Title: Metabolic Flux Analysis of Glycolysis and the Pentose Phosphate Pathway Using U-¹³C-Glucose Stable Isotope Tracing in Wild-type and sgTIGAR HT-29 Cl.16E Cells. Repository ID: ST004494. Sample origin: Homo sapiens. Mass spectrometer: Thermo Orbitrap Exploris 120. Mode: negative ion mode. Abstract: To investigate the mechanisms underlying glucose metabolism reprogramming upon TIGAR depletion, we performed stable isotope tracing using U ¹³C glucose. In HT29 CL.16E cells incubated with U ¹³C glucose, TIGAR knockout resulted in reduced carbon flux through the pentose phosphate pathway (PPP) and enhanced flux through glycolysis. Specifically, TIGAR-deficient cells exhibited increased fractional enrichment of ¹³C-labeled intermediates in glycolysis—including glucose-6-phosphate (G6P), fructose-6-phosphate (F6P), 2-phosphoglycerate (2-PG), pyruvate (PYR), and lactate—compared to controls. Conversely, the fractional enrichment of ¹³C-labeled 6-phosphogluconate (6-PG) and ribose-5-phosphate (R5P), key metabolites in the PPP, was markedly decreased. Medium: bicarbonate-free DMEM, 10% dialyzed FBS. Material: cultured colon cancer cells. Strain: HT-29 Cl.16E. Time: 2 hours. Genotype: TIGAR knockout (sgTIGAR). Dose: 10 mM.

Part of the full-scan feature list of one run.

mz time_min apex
643.061 5.60 3.5e5
128.035 5.60 3.4e5
641.101 5.60 3.4e5
639.093 5.60 3.3e5
957.592 5.60 2.9e5
642.057 5.60 2.6e5
688.997 5.60 2.5e5
953.579 5.60 2.0e5
638.089 5.60 1.9e5
713.035 5.60 1.8e5
302.534 5.60 1.8e6
203.087 5.60 1.4e6
201.071 5.60 6.6e5
633.073 5.60 6.5e5
305.544 5.60 5.4e5
112.052 5.60 5.3e5
639.047 5.60 4.1e5
628.558 5.60 3.8e5
658.065 5.60 3.5e5
748.015 5.60 3.0e5
151.520 5.60 2.8e5
712.019 5.60 2.0e5
96.970 5.60 1.2e6
650.038 5.60 8.6e5
111.020 5.60 8.1e5
631.066 5.60 6.0e5
494.047 5.60 5.7e5
644.030 5.60 5.3e5
563.069 5.60 4.9e5
714.026 5.60 3.5e5
168.989 5.60 3.5e5
502.074 5.60 3.0e5
134.047 5.60 2.7e5
634.577 5.60 2.5e5
692.078 5.60 2.2e5
74.025 5.60 2.1e5
168.981 5.60 2.1e5
571.095 5.60 2.1e5
654.052 5.60 2.0e5
716.080 5.60 2.0e5
690.072 5.60 1.9e5
500.067 5.60 1.9e5
949.609 5.60 1.8e5
111.009 5.61 1.1e6
271.926 5.61 8.5e5
635.080 5.61 7.8e5
102.028 5.61 5.8e5
195.033 5.61 4.1e5
196.895 5.61 3.8e5
282.038 5.61 3.4e5
637.086 5.61 3.2e5
197.040 5.61 3.2e5
158.939 5.61 2.8e5
172.001 5.61 2.6e5
323.029 5.61 2.6e5
115.022 5.61 2.2e5
635.581 5.61 2.0e5
960.101 5.61 2.0e5
738.062 5.61 2.0e5
958.092 5.61 1.9e5
756.042 5.61 1.8e5
96.960 5.61 1.7e5
193.026 5.61 1.3e6
145.014 5.61 1.2e6
231.062 5.61 9.6e5
134.895 5.61 8.0e5
656.058 5.61 3.3e5
103.031 5.61 3.2e5
203.023 5.61 3.1e5
136.892 5.61 3.0e5
112.012 5.61 2.9e5
120.032 5.61 2.7e5
104.034 5.61 1.9e5
147.021 5.62 4.8e5
814.044 5.62 2.1e5
300.049 5.63 9.1e5
143.991 5.63 3.4e5
308.076 5.63 2.7e5
306.069 5.63 2.0e5
194.906 5.63 1.2e6
195.906 5.63 1.9e5
272.883 5.63 1.8e5
313.044 5.64 1.2e6
340.043 5.64 3.6e5
335.026 5.64 2.4e5
143.991 5.65 4.6e5
116.973 5.65 2.5e5
146.966 5.65 1.6e6
174.041 5.66 2.0e5
201.026 5.67 1.6e6
134.895 5.67 4.1e5
354.031 5.67 1.9e5
366.991 5.67 1.8e5
78.959 5.68 1.9e6
168.043 5.68 8.3e5
250.046 5.68 1.9e5
282.958 5.68 3.4e5
85.029 5.68 2.3e5
415.062 5.68 2.2e5
364.961 5.68 2.0e5
